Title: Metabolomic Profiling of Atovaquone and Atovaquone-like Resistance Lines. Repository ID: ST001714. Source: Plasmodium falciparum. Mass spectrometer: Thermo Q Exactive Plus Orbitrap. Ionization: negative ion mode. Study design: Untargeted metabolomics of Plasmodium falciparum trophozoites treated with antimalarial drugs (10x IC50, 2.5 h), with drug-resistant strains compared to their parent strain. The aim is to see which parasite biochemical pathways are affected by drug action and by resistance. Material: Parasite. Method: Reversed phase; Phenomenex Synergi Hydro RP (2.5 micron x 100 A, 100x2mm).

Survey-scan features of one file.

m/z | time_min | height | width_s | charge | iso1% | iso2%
87.050 | 0.07 | 6.0e4 | 3 | - | - | -
87.050 | 0.18 | 6.8e4 | 3 | - | - | -
140.995 | 0.20 | 5.9e4 | 7 | - | - | -
141.027 | 0.28 | 5.3e4 | 4 | - | - | -
87.037 | 0.29 | 4.7e4 | 6 | - | - | -
141.029 | 0.29 | 4.7e4 | 3 | - | - | -
88.048 | 0.42 | 2.7e5 | 4 | - | - | -
87.050 | 0.42 | 5.8e4 | 3 | - | - | -
141.027 | 0.42 | 5.3e4 | 3 | - | - | -
87.050 | 0.42 | 4.8e4 | 3 | - | - | -
140.995 | 0.75 | 5.5e4 | 37 | - | - | -
236.992 | 0.79 | 3.2e5 | 6 | 1 | 3 | 14
374.992 | 0.79 | 3.0e5 | 8 | 1 | 11 | -
187.010 | 0.79 | 1.5e5 | 6 | 1 | 11 | 14
229.057 | 0.79 | 9.0e4 | 8 | - | - | -
359.015 | 0.80 | 3.3e5 | 6 | 1 | 10 | 15
343.037 | 0.80 | 2.2e5 | 4 | 1 | 22 | 29
441.018 | 0.80 | 9.2e4 | 7 | 1 | 23 | -
318.995 | 0.80 | 6.7e4 | 9 | 1 | 14 | 17
456.995 | 0.81 | 7.9e4 | 9 | 1 | 18 | -
390.965 | 0.81 | 4.8e4 | 9 | - | - | -
284.029 | 0.82 | 7.5e4 | 8 | 1 | 26 | 14
231.978 | 0.82 | 6.7e4 | 9 | - | - | -
365.032 | 0.84 | 1.4e5 | 8 | 1 | 11 | 12
269.013 | 0.84 | 6.1e4 | 8 | - | - | -
447.034 | 0.85 | 4.6e4 | 6 | 1 | 27 | -
305.023 | 0.87 | 3.4e5 | 22 | - | - | -
238.994 | 0.87 | 8.5e4 | 6 | - | - | -
224.023 | 0.87 | 6.0e4 | 9 | - | - | -
387.026 | 0.88 | 1.1e5 | 8 | - | - | -
145.098 | 0.88 | 6.0e4 | 7 | - | - | -
396.983 | 0.88 | 5.2e4 | 8 | - | - | -
320.997 | 0.89 | 8.5e4 | 5 | - | - | -
173.104 | 0.89 | 5.7e4 | 8 | - | - | -
299.960 | 1.21 | 7.4e4 | 315 | - | - | -
240.970 | 1.21 | 5.8e4 | 27 | - | - | -
224.023 | 1.21 | 4.9e4 | 18 | - | - | -
181.072 | 1.30 | 6.4e4 | 10 | - | - | -
140.995 | 1.30 | 6.4e4 | 38 | - | - | -
140.995 | 1.65 | 5.1e4 | 15 | - | - | -
140.997 | 1.67 | 4.9e4 | 4 | - | - | -
224.023 | 1.96 | 4.8e4 | 9 | - | - | -
224.023 | 2.19 | 4.9e4 | 23 | - | - | -
140.995 | 2.38 | 6.0e4 | 43 | - | - | -
224.023 | 2.59 | 5.9e4 | 35 | - | - | -
96.960 | 2.62 | 5.4e4 | 3 | - | - | -
140.995 | 2.67 | 6.0e4 | 20 | - | - | -
100.934 | 2.80 | 9.5e4 | 222 | - | - | -
132.923 | 2.80 | 5.8e4 | 202 | - | - | -
118.927 | 2.85 | 8.4e4 | 228 | - | - | -
130.944 | 2.87 | 1.8e5 | 230 | - | - | -
159.939 | 2.88 | 1.1e5 | 205 | 1 | 8 | -
114.934 | 2.91 | 1.5e5 | 235 | - | - | -
168.999 | 2.94 | 8.8e4 | 8 | - | - | -
229.020 | 2.94 | 4.9e4 | 7 | - | - | -
201.957 | 2.99 | 8.7e4 | 274 | - | - | -
198.931 | 3.17 | 1.1e5 | 243 | - | - | -
224.023 | 3.17 | 5.1e4 | 25 | 1 | 25 | -
274.918 | 3.18 | 7.7e4 | 229 | - | - | -
140.995 | 3.64 | 6.6e4 | 40 | - | - | -
174.947 | 3.86 | 6.6e4 | 284 | - | - | -
140.995 | 4.13 | 5.1e4 | 4 | - | - | -
140.995 | 4.18 | 6.3e4 | 9 | - | - | -
260.975 | 4.28 | 5.2e4 | 245 | - | - | -
140.995 | 4.36 | 6.1e4 | 6 | - | - | -
140.995 | 4.59 | 6.1e4 | 23 | - | - | -
140.995 | 4.82 | 6.7e4 | 12 | - | - | -
119.035 | 4.83 | 1.1e5 | 147 | - | - | -
140.995 | 5.06 | 6.4e4 | 17 | - | - | -
140.995 | 5.36 | 6.4e4 | 36 | - | - | -
116.972 | 6.03 | 1.3e5 | 21 | - | - | -
194.955 | 6.05 | 4.9e4 | 21 | - | - | -
192.958 | 6.07 | 1.4e5 | 21 | - | - | -
119.035 | 6.10 | 1.0e5 | 9 | - | - | -
119.035 | 6.20 | 1.1e5 | 3 | - | - | -
119.035 | 6.35 | 1.1e5 | 11 | - | - | -
218.959 | 6.36 | 5.4e4 | 85 | - | - | -
268.942 | 6.37 | 1.4e5 | 76 | - | - | -
230.980 | 6.37 | 8.7e4 | 68 | - | - | -
231.978 | 6.84 | 1.5e5 | 66 | - | - | -
265.990 | 6.92 | 5.1e4 | 48 | - | - | -
264.160 | 6.94 | 2.7e5 | 11 | 1 | 15 | -
160.935 | 6.94 | 2.2e5 | 39 | - | - | -
233.964 | 6.94 | 1.4e5 | 68 | - | - | -
159.939 | 6.94 | 1.0e5 | 37 | - | - | -
324.181 | 6.94 | 7.2e4 | 14 | 1 | 18 | -
122.033 | 6.99 | 7.6e4 | 252 | - | - | -
303.229 | 6.99 | 4.7e4 | 21 | - | - | -
185.043 | 7.05 | 7.8e4 | 30 | - | - | -
240.121 | 7.05 | 7.2e4 | 49 | - | - | -
293.985 | 7.08 | 9.9e4 | 51 | - | - | -
362.255 | 7.08 | 6.8e4 | 7 | 1 | 21 | -
292.992 | 7.08 | 5.4e4 | 59 | - | - | -
176.093 | 7.09 | 1.5e5 | 118 | - | - | -
370.133 | 7.12 | 9.4e4 | 6 | - | - | -
251.974 | 7.14 | 2.1e5 | 59 | - | - | -
188.129 | 7.14 | 1.9e5 | 36 | 1 | 10 | -
159.122 | 7.14 | 7.5e4 | 41 | - | - | -
289.218 | 7.14 | 7.4e4 | 7 | - | - | -
141.000 | 7.14 | 5.2e4 | 12 | - | - | -
